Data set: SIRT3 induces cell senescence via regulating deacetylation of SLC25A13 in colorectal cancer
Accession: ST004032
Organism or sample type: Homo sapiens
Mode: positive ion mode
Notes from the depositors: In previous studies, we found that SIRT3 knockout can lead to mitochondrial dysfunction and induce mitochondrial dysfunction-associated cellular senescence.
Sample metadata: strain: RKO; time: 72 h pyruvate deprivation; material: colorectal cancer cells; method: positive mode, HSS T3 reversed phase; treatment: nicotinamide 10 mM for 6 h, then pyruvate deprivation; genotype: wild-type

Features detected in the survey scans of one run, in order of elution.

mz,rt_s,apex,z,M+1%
132.0698,85,3.2e6,-,-
274.0905,85,2.9e6,-,-
132.0803,85,2.9e6,-,-
200.0519,85,2.6e6,-,-
260.1954,85,2.6e6,-,-
292.1011,85,2.4e6,-,-
97.0284,85,2.1e6,-,-
426.9885,85,1.9e6,-,-
140.0812,85,1.7e6,-,-
98.0601,85,1.7e6,-,-
257.0730,85,1.6e6,-,-
126.0545,85,1.5e6,-,-
132.1240,85,1.5e6,-,-
96.0445,85,1.5e6,-,-
235.0912,85,1.2e6,-,-
262.1020,85,1.1e6,-,-
335.0929,85,8.9e5,-,-
151.0472,85,6.7e5,-,-
81.0450,85,5.3e5,-,-
174.0753,85,5.0e5,-,-
127.0498,85,4.2e5,-,-
284.0837,85,3.9e5,-,-
155.0702,85,3.4e5,-,-
346.0391,86,4.6e6,-,-
160.0337,86,4.3e6,-,-
144.0470,86,4.2e6,-,-
369.0050,86,3.9e6,-,-
176.0398,86,3.4e6,-,-
170.0318,86,3.3e6,-,-
370.0500,86,3.1e6,-,-
217.0672,86,2.5e6,-,-
269.0728,86,2.1e6,-,-
128.0701,86,2.0e6,-,-
793.9880,86,1.7e6,-,-
114.0547,86,1.5e6,-,-
772.0071,86,1.5e6,-,-
150.9970,86,1.4e6,-,-
227.0626,86,1.4e6,-,-
141.0651,86,1.3e6,-,-
189.1226,86,1.2e6,-,-
